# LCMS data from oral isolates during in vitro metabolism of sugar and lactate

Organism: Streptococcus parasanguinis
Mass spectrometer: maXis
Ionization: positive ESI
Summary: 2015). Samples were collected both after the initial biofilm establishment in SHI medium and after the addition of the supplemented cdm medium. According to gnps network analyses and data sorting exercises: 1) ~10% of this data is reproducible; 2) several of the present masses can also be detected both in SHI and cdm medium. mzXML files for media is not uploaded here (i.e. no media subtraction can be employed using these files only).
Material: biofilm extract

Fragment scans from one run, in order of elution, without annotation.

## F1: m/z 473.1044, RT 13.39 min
m/z 116.053 intensité 15.8, m/z 135.002 intensité 10.6, m/z 172.114 intensité 63.4, m/z 173.115 intensité 10.4, m/z 200.954 intensité 18.7, m/z 286.034 intensité 10.4, m/z 471.108 intensité 100.0, m/z 471.247 intensité 15.0, m/z 471.326 intensité 26.9, m/z 473.103 intensité 88.4

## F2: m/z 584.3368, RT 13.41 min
m/z 150.128 intensité 18.3, m/z 268.084 intensité 13.3, m/z 282.276 intensité 19.1, m/z 300.296 intensité 11.8, m/z 341.258 intensité 12.8, m/z 363.241 intensité 16.5, m/z 455.184 intensité 23.0, m/z 538.522 intensité 12.8, m/z 582.405 intensité 19.4, m/z 584.334 intensité 100.0

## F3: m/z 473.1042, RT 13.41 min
m/z 116.052 intensité 21.4, m/z 117.058 intensité 9.4, m/z 128.148 intensité 8.1, m/z 135.003 intensité 11.1, m/z 172.115 intensité 20.7, m/z 173.117 intensité 11.1, m/z 200.953 intensité 12.5, m/z 470.476 intensité 9.4, m/z 471.104 intensité 100.0, m/z 473.102 intensité 49.4

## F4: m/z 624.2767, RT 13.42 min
m/z 158.963 intensité 6.9, m/z 311.950 intensité 5.5, m/z 371.961 intensité 5.0, m/z 393.974 intensité 9.2, m/z 475.998 intensité 6.8, m/z 477.995 intensité 6.0, m/z 540.007 intensité 10.7, m/z 622.030 intensité 100.0, m/z 622.624 intensité 7.8, m/z 624.270 intensité 5.4

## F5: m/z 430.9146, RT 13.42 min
m/z 90.977 intensité 10.4, m/z 216.921 intensité 9.2, m/z 226.953 intensité 100.0, m/z 227.788 intensité 10.0, m/z 234.038 intensité 11.2, m/z 294.933 intensité 11.4, m/z 362.919 intensité 11.0, m/z 428.309 intensité 18.5, m/z 428.357 intensité 11.2, m/z 429.315 intensité 30.1

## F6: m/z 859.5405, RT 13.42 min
m/z 196.174 intensité 9.7, m/z 199.127 intensité 18.6, m/z 280.194 intensité 9.0, m/z 347.100 intensité 12.3, m/z 466.531 intensité 12.9, m/z 603.295 intensité 16.6, m/z 659.363 intensité 18.0, m/z 660.362 intensité 11.3, m/z 685.427 intensité 9.9, m/z 859.536 intensité 100.0

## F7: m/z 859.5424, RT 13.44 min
m/z 150.127 intensité 25.6, m/z 158.965 intensité 19.0, m/z 226.949 intensité 19.8, m/z 270.978 intensité 20.2, m/z 466.531 intensité 17.7, m/z 466.569 intensité 16.7, m/z 603.295 intensité 20.0, m/z 659.374 intensité 15.9, m/z 838.676 intensité 16.3, m/z 859.534 intensité 100.0

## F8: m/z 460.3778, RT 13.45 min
m/z 179.139 intensité 9.8, m/z 191.175 intensité 8.6, m/z 216.933 intensité 8.2, m/z 286.232 intensité 8.5, m/z 393.261 intensité 9.1, m/z 404.260 intensité 8.2, m/z 419.395 intensité 8.2, m/z 457.305 intensité 8.2, m/z 457.348 intensité 13.6, m/z 460.376 intensité 100.0

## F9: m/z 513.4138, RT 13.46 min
m/z 135.002 intensité 4.7, m/z 144.113 intensité 2.3, m/z 226.955 intensité 2.1, m/z 308.893 intensité 2.2, m/z 473.118 intensité 2.2, m/z 510.496 intensité 3.2, m/z 511.404 intensité 3.6, m/z 511.577 intensité 4.0, m/z 511.690 intensité 2.2, m/z 513.414 intensité 100.0

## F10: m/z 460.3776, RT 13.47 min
m/z 150.136 intensité 14.7, m/z 161.024 intensité 12.1, m/z 223.058 intensité 15.4, m/z 252.037 intensité 13.2, m/z 393.307 intensité 12.8, m/z 407.769 intensité 17.5, m/z 415.303 intensité 14.2, m/z 418.406 intensité 12.3, m/z 458.377 intensité 15.4, m/z 460.377 intensité 100.0

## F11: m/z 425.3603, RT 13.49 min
m/z 119.085 intensité 5.7, m/z 135.004 intensité 5.0, m/z 201.167 intensité 6.1, m/z 219.101 intensité 5.3, m/z 226.956 intensité 5.7, m/z 309.341 intensité 4.6, m/z 341.326 intensité 4.3, m/z 421.797 intensité 4.3, m/z 423.323 intensité 4.5, m/z 425.359 intensité 100.0

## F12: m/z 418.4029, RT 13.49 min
m/z 137.133 intensité 11.2, m/z 149.138 intensité 11.8, m/z 151.142 intensité 10.1, m/z 158.962 intensité 10.9, m/z 172.113 intensité 12.6, m/z 216.919 intensité 10.1, m/z 321.142 intensité 10.3, m/z 411.341 intensité 11.6, m/z 416.419 intensité 10.1, m/z 418.401 intensité 100.0

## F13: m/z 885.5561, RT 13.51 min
m/z 150.133 intensité 13.8, m/z 217.104 intensité 15.1, m/z 466.540 intensité 12.0, m/z 467.535 intensité 8.5, m/z 494.570 intensité 9.1, m/z 603.296 intensité 8.9, m/z 604.305 intensité 13.0, m/z 723.520 intensité 9.1, m/z 748.531 intensité 9.0, m/z 885.557 intensité 100.0

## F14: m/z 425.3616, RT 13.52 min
m/z 116.049 intensité 7.5, m/z 135.004 intensité 6.7, m/z 158.965 intensité 9.1, m/z 214.253 intensité 6.6, m/z 256.148 intensité 7.8, m/z 265.277 intensité 5.9, m/z 270.983 intensité 7.5, m/z 367.956 intensité 7.4, m/z 407.351 intensité 6.1, m/z 425.361 intensité 100.0

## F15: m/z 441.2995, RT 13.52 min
m/z 86.098 intensité 7.8, m/z 135.005 intensité 11.0, m/z 163.152 intensité 11.5, m/z 271.976 intensité 8.3, m/z 303.190 intensité 10.0, m/z 401.001 intensité 7.9, m/z 438.408 intensité 9.7, m/z 438.510 intensité 10.2, m/z 439.292 intensité 22.4, m/z 441.298 intensité 100.0

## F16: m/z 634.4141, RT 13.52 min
m/z 158.965 intensité 21.2, m/z 226.952 intensité 18.9, m/z 362.925 intensité 15.4, m/z 445.291 intensité 24.9, m/z 618.612 intensité 25.8, m/z 632.439 intensité 16.8, m/z 632.484 intensité 17.6, m/z 632.574 intensité 15.4, m/z 632.617 intensité 22.1, m/z 634.405 intensité 100.0

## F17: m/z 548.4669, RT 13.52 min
m/z 172.126 intensité 30.0, m/z 226.220 intensité 26.2, m/z 298.350 intensité 36.7, m/z 299.369 intensité 25.3, m/z 436.922 intensité 24.0, m/z 502.351 intensité 25.3, m/z 546.384 intensité 34.2, m/z 546.425 intensité 45.6, m/z 546.506 intensité 68.8, m/z 548.465 intensité 100.0

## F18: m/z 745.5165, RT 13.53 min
m/z 226.952 intensité 18.6, m/z 606.577 intensité 15.2, m/z 725.502 intensité 48.0, m/z 725.831 intensité 100.0, m/z 726.154 intensité 33.2, m/z 726.169 intensité 31.8, m/z 726.497 intensité 21.7, m/z 742.671 intensité 15.4, m/z 743.547 intensité 17.0, m/z 745.510 intensité 41.3

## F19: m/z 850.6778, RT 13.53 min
m/z 177.041 intensité 11.2, m/z 189.136 intensité 21.7, m/z 311.928 intensité 11.7, m/z 382.295 intensité 10.3, m/z 430.927 intensité 10.7, m/z 492.348 intensité 11.7, m/z 710.977 intensité 11.2, m/z 810.635 intensité 11.9, m/z 848.638 intensité 17.5, m/z 850.677 intensité 100.0

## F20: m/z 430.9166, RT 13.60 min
m/z 112.110 intensité 11.3, m/z 158.963 intensité 20.8, m/z 226.950 intensité 100.0, m/z 228.271 intensité 11.3, m/z 229.904 intensité 11.3, m/z 275.284 intensité 10.7, m/z 294.939 intensité 10.7, m/z 398.704 intensité 10.7, m/z 428.241 intensité 17.6, m/z 429.327 intensité 13.8

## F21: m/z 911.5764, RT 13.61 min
m/z 150.128 intensité 10.8, m/z 494.563 intensité 100.0, m/z 495.570 intensité 48.1, m/z 496.567 intensité 11.4, m/z 631.326 intensité 17.4, m/z 685.368 intensité 11.2, m/z 774.535 intensité 13.3, m/z 907.705 intensité 18.3, m/z 909.707 intensité 9.8, m/z 911.571 intensité 58.3

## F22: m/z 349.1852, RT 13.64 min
m/z 82.934 intensité 6.9, m/z 184.082 intensité 6.1, m/z 214.961 intensité 7.6, m/z 220.157 intensité 8.4, m/z 262.248 intensité 8.2, m/z 307.125 intensité 6.5, m/z 308.092 intensité 5.5, m/z 333.157 intensité 8.0, m/z 347.300 intensité 5.0, m/z 349.182 intensité 100.0

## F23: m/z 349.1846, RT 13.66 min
m/z 150.126 intensité 9.3, m/z 151.130 intensité 7.0, m/z 164.143 intensité 8.0, m/z 184.074 intensité 10.2, m/z 236.924 intensité 7.4, m/z 264.276 intensité 6.6, m/z 328.329 intensité 6.5, m/z 347.163 intensité 8.8, m/z 347.215 intensité 6.3, m/z 349.183 intensité 100.0

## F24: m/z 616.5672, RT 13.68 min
m/z 123.121 intensité 8.7, m/z 137.114 intensité 12.7, m/z 150.128 intensité 16.9, m/z 151.129 intensité 10.4, m/z 172.113 intensité 11.7, m/z 310.314 intensité 12.3, m/z 575.500 intensité 9.7, m/z 613.466 intensité 13.6, m/z 614.472 intensité 20.0, m/z 616.564 intensité 100.0

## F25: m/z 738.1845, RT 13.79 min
m/z 150.128 intensité 95.7, m/z 389.246 intensité 21.8, m/z 400.264 intensité 23.6, m/z 409.273 intensité 23.2, m/z 728.999 intensité 22.9, m/z 734.583 intensité 21.3, m/z 735.531 intensité 27.8, m/z 735.607 intensité 100.0, m/z 735.749 intensité 28.2, m/z 736.608 intensité 27.5

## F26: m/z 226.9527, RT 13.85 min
m/z 90.977 intensité 79.5, m/z 141.000 intensité 60.2, m/z 144.082 intensité 60.2, m/z 151.156 intensité 80.7, m/z 159.964 intensité 76.2, m/z 182.094 intensité 60.2, m/z 184.106 intensité 76.2, m/z 212.129 intensité 72.7, m/z 225.141 intensité 100.0, m/z 225.211 intensité 76.2

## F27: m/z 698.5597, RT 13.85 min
m/z 136.109 intensité 20.8, m/z 150.128 intensité 100.0, m/z 159.115 intensité 17.7, m/z 184.074 intensité 44.5, m/z 185.079 intensité 19.0, m/z 264.273 intensité 26.0, m/z 535.302 intensité 18.2, m/z 560.502 intensité 29.1, m/z 639.566 intensité 26.0, m/z 696.347 intensité 23.6

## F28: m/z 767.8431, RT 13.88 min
m/z 129.987 intensité 18.8, m/z 150.126 intensité 71.0, m/z 173.080 intensité 29.0, m/z 697.474 intensité 26.5, m/z 727.486 intensité 25.4, m/z 744.834 intensité 27.0, m/z 745.170 intensité 100.0, m/z 745.514 intensité 55.6, m/z 745.832 intensité 54.4, m/z 765.558 intensité 36.1

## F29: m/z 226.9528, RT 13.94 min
m/z 114.089 intensité 58.6, m/z 116.966 intensité 63.2, m/z 138.141 intensité 67.8, m/z 158.964 intensité 100.0, m/z 167.175 intensité 65.5, m/z 184.987 intensité 62.1, m/z 196.115 intensité 55.2, m/z 208.113 intensité 55.2, m/z 211.098 intensité 55.2, m/z 225.135 intensité 70.1

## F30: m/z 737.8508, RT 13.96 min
m/z 136.109 intensité 21.9, m/z 150.128 intensité 100.0, m/z 172.126 intensité 21.9, m/z 380.255 intensité 26.2, m/z 383.254 intensité 22.5, m/z 409.263 intensité 26.2, m/z 428.291 intensité 24.7, m/z 438.291 intensité 24.3, m/z 733.578 intensité 21.7, m/z 735.603 intensité 43.2

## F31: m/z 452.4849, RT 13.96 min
m/z 116.105 intensité 8.5, m/z 139.039 intensité 10.8, m/z 158.960 intensité 9.7, m/z 200.200 intensité 11.3, m/z 228.231 intensité 15.9, m/z 236.070 intensité 8.7, m/z 239.089 intensité 11.4, m/z 243.072 intensité 17.0, m/z 298.310 intensité 8.4, m/z 452.482 intensité 100.0

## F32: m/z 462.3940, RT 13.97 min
m/z 117.059 intensité 29.1, m/z 177.049 intensité 41.8, m/z 178.062 intensité 35.2, m/z 196.067 intensité 33.8, m/z 226.948 intensité 34.7, m/z 291.193 intensité 32.4, m/z 393.224 intensité 38.0, m/z 460.402 intensité 49.3, m/z 460.451 intensité 38.0, m/z 462.392 intensité 100.0

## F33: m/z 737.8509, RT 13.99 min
m/z 150.127 intensité 100.0, m/z 267.176 intensité 21.2, m/z 325.892 intensité 20.7, m/z 364.246 intensité 21.9, m/z 400.251 intensité 20.1, m/z 467.305 intensité 29.1, m/z 496.836 intensité 29.6, m/z 679.460 intensité 22.6, m/z 735.503 intensité 32.1, m/z 735.605 intensité 51.5

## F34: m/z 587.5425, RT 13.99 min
m/z 122.099 intensité 18.1, m/z 150.128 intensité 100.0, m/z 282.283 intensité 15.5, m/z 511.369 intensité 19.4, m/z 552.461 intensité 15.3, m/z 584.411 intensité 23.2, m/z 584.445 intensité 16.8, m/z 584.514 intensité 21.3, m/z 585.461 intensité 59.4, m/z 587.550 intensité 87.9

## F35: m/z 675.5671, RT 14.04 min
m/z 150.128 intensité 80.6, m/z 164.147 intensité 18.6, m/z 264.273 intensité 34.4, m/z 280.307 intensité 18.3, m/z 463.363 intensité 18.6, m/z 474.945 intensité 17.8, m/z 672.634 intensité 35.4, m/z 673.528 intensité 31.5, m/z 673.650 intensité 20.9, m/z 675.558 intensité 100.0

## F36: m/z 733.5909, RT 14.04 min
m/z 108.086 intensité 35.2, m/z 135.106 intensité 28.7, m/z 150.128 intensité 87.4, m/z 151.134 intensité 36.9, m/z 184.075 intensité 41.7, m/z 380.250 intensité 28.7, m/z 409.262 intensité 59.8, m/z 467.809 intensité 30.2, m/z 731.572 intensité 66.6, m/z 733.583 intensité 100.0

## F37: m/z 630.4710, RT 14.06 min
m/z 150.128 intensité 63.4, m/z 311.305 intensité 9.8, m/z 386.250 intensité 8.7, m/z 449.305 intensité 8.6, m/z 587.433 intensité 10.4, m/z 627.548 intensité 9.7, m/z 628.436 intensité 9.8, m/z 628.573 intensité 15.1, m/z 628.684 intensité 12.0, m/z 630.468 intensité 100.0

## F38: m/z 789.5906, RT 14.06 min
m/z 150.128 intensité 63.2, m/z 184.073 intensité 33.5, m/z 305.123 intensité 15.3, m/z 745.525 intensité 16.9, m/z 746.154 intensité 13.1, m/z 749.576 intensité 13.8, m/z 786.599 intensité 18.6, m/z 787.535 intensité 26.7, m/z 787.603 intensité 27.8, m/z 789.590 intensité 100.0

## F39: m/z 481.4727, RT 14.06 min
m/z 165.090 intensité 21.9, m/z 166.099 intensité 16.9, m/z 166.132 intensité 17.1, m/z 240.233 intensité 58.2, m/z 241.237 intensité 30.9, m/z 242.244 intensité 34.7, m/z 440.140 intensité 26.1, m/z 443.327 intensité 16.9, m/z 479.336 intensité 24.9, m/z 481.470 intensité 100.0

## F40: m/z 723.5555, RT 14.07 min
m/z 150.128 intensité 100.0, m/z 202.994 intensité 25.3, m/z 217.104 intensité 13.8, m/z 364.240 intensité 15.6, m/z 540.460 intensité 20.3, m/z 685.427 intensité 16.4, m/z 719.989 intensité 14.4, m/z 720.804 intensité 20.9, m/z 721.480 intensité 18.7, m/z 723.559 intensité 30.4

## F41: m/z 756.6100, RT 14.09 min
m/z 150.128 intensité 41.0, m/z 151.131 intensité 28.1, m/z 383.143 intensité 20.1, m/z 439.133 intensité 18.8, m/z 688.624 intensité 100.0, m/z 689.621 intensité 35.4, m/z 753.713 intensité 18.8, m/z 754.574 intensité 21.0, m/z 754.650 intensité 18.8, m/z 754.730 intensité 21.0

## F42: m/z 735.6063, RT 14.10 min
m/z 150.127 intensité 100.0, m/z 215.145 intensité 33.4, m/z 267.175 intensité 26.9, m/z 306.207 intensité 27.8, m/z 325.223 intensité 40.4, m/z 409.265 intensité 38.3, m/z 438.285 intensité 37.2, m/z 525.353 intensité 33.9, m/z 733.585 intensité 39.5, m/z 735.603 intensité 72.4

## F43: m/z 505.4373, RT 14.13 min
m/z 252.188 intensité 3.9, m/z 256.263 intensité 8.5, m/z 284.290 intensité 8.2, m/z 310.314 intensité 5.4, m/z 461.338 intensité 4.0, m/z 478.422 intensité 4.2, m/z 502.429 intensité 4.1, m/z 503.386 intensité 4.4, m/z 503.439 intensité 4.2, m/z 505.434 intensité 100.0

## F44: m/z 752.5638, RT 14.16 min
m/z 150.127 intensité 87.1, m/z 173.081 intensité 26.4, m/z 688.621 intensité 43.0, m/z 709.384 intensité 15.3, m/z 749.516 intensité 22.8, m/z 749.577 intensité 25.2, m/z 749.602 intensité 20.4, m/z 750.588 intensité 22.2, m/z 750.690 intensité 21.1, m/z 752.556 intensité 100.0

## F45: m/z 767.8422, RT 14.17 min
m/z 150.128 intensité 34.3, m/z 173.083 intensité 15.0, m/z 226.953 intensité 13.9, m/z 744.840 intensité 46.8, m/z 745.177 intensité 100.0, m/z 745.370 intensité 13.2, m/z 745.513 intensité 60.7, m/z 745.845 intensité 45.3, m/z 746.178 intensité 28.8, m/z 764.714 intensité 11.8

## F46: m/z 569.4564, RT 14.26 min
m/z 150.127 intensité 23.1, m/z 158.967 intensité 21.4, m/z 226.949 intensité 23.6, m/z 513.396 intensité 11.6, m/z 526.410 intensité 11.4, m/z 529.433 intensité 16.4, m/z 532.355 intensité 13.8, m/z 567.399 intensité 11.7, m/z 567.456 intensité 12.1, m/z 569.454 intensité 100.0

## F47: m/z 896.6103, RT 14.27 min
m/z 150.125 intensité 29.7, m/z 172.114 intensité 31.5, m/z 217.112 intensité 22.6, m/z 317.203 intensité 25.1, m/z 730.538 intensité 26.5, m/z 893.731 intensité 51.3, m/z 894.531 intensité 26.9, m/z 894.644 intensité 22.6, m/z 894.716 intensité 24.0, m/z 896.599 intensité 100.0

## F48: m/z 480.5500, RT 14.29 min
m/z 230.248 intensité 9.7, m/z 240.237 intensité 18.0, m/z 256.299 intensité 13.4, m/z 268.270 intensité 9.7, m/z 443.333 intensité 9.9, m/z 453.406 intensité 10.1, m/z 478.241 intensité 11.7, m/z 478.317 intensité 11.1, m/z 478.422 intensité 14.1, m/z 480.550 intensité 100.0

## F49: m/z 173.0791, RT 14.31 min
m/z 108.082 intensité 7.3, m/z 133.068 intensité 6.3, m/z 134.101 intensité 7.4, m/z 135.103 intensité 7.7, m/z 145.075 intensité 9.3, m/z 159.095 intensité 8.0, m/z 160.108 intensité 7.9, m/z 173.078 intensité 100.0

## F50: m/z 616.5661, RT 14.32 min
m/z 136.112 intensité 37.8, m/z 150.129 intensité 100.0, m/z 310.310 intensité 17.1, m/z 322.216 intensité 19.1, m/z 613.451 intensité 27.0, m/z 613.539 intensité 18.9, m/z 614.464 intensité 51.3, m/z 614.528 intensité 17.1, m/z 614.565 intensité 24.5, m/z 616.559 intensité 64.8

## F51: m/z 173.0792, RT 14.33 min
m/z 133.080 intensité 10.8, m/z 135.106 intensité 20.0, m/z 140.052 intensité 7.0, m/z 142.066 intensité 7.2, m/z 145.077 intensité 7.3, m/z 148.975 intensité 9.9, m/z 150.985 intensité 7.9, m/z 159.103 intensité 8.6, m/z 160.971 intensité 7.6, m/z 173.079 intensité 100.0

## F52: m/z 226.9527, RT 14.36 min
m/z 90.977 intensité 36.2, m/z 97.098 intensité 43.1, m/z 158.963 intensité 42.2, m/z 184.208 intensité 100.0, m/z 185.112 intensité 37.9, m/z 198.119 intensité 42.2, m/z 200.110 intensité 44.8, m/z 209.102 intensité 43.1, m/z 211.113 intensité 56.9, m/z 225.140 intensité 36.2

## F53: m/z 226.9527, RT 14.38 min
m/z 111.118 intensité 25.1, m/z 158.963 intensité 100.0, m/z 159.000 intensité 41.5, m/z 166.169 intensité 19.7, m/z 170.060 intensité 29.5, m/z 183.098 intensité 35.5, m/z 184.101 intensité 24.6, m/z 184.201 intensité 21.3, m/z 185.115 intensité 22.9, m/z 225.137 intensité 30.0

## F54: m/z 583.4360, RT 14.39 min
m/z 135.002 intensité 17.1, m/z 150.129 intensité 20.2, m/z 172.119 intensité 12.8, m/z 187.070 intensité 17.2, m/z 282.277 intensité 16.7, m/z 564.384 intensité 12.5, m/z 564.865 intensité 13.6, m/z 581.355 intensité 12.8, m/z 581.479 intensité 20.7, m/z 583.431 intensité 100.0

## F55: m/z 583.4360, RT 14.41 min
m/z 125.108 intensité 10.4, m/z 136.111 intensité 18.5, m/z 150.127 intensité 55.2, m/z 282.279 intensité 13.8, m/z 392.779 intensité 10.3, m/z 498.357 intensité 15.7, m/z 541.434 intensité 13.6, m/z 580.567 intensité 16.5, m/z 581.448 intensité 14.4, m/z 583.433 intensité 100.0

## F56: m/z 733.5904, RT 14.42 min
m/z 117.089 intensité 17.6, m/z 150.127 intensité 100.0, m/z 370.123 intensité 18.9, m/z 438.280 intensité 21.4, m/z 496.331 intensité 29.2, m/z 563.373 intensité 17.4, m/z 591.576 intensité 18.9, m/z 730.571 intensité 17.9, m/z 731.584 intensité 18.7, m/z 733.584 intensité 57.0

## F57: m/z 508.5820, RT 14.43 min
m/z 212.109 intensité 11.4, m/z 254.246 intensité 10.9, m/z 256.263 intensité 11.3, m/z 264.261 intensité 11.0, m/z 466.363 intensité 12.0, m/z 467.317 intensité 10.1, m/z 492.484 intensité 11.5, m/z 506.426 intensité 23.5, m/z 506.471 intensité 8.9, m/z 508.581 intensité 100.0

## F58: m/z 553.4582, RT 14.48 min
m/z 150.126 intensité 20.2, m/z 216.928 intensité 21.0, m/z 264.274 intensité 18.2, m/z 535.552 intensité 18.6, m/z 550.626 intensité 88.1, m/z 551.449 intensité 21.4, m/z 551.498 intensité 17.4, m/z 551.539 intensité 26.9, m/z 551.632 intensité 61.4, m/z 553.461 intensité 100.0

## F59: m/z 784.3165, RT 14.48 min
m/z 135.006 intensité 21.1, m/z 150.129 intensité 100.0, m/z 156.137 intensité 56.7, m/z 172.118 intensité 25.9, m/z 184.073 intensité 88.5, m/z 485.326 intensité 46.4, m/z 512.875 intensité 16.0, m/z 598.197 intensité 17.8, m/z 782.570 intensité 34.8, m/z 784.316 intensité 17.2

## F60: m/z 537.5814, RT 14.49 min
m/z 150.128 intensité 27.7, m/z 200.950 intensité 22.8, m/z 226.954 intensité 19.6, m/z 284.297 intensité 18.0, m/z 467.783 intensité 17.2, m/z 497.384 intensité 17.2, m/z 534.482 intensité 17.5, m/z 535.473 intensité 33.3, m/z 535.500 intensité 20.0, m/z 537.578 intensité 100.0

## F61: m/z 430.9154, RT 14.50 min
m/z 148.111 intensité 9.1, m/z 150.130 intensité 25.7, m/z 158.968 intensité 21.1, m/z 166.125 intensité 8.4, m/z 226.951 intensité 100.0, m/z 227.954 intensité 12.3, m/z 345.248 intensité 8.2, m/z 428.439 intensité 7.9, m/z 429.313 intensité 14.6, m/z 429.341 intensité 8.6

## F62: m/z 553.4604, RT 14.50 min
m/z 150.131 intensité 7.1, m/z 216.922 intensité 6.6, m/z 226.952 intensité 11.0, m/z 264.271 intensité 5.6, m/z 282.281 intensité 7.6, m/z 296.261 intensité 5.5, m/z 550.628 intensité 26.3, m/z 551.538 intensité 6.7, m/z 551.629 intensité 23.4, m/z 553.459 intensité 100.0
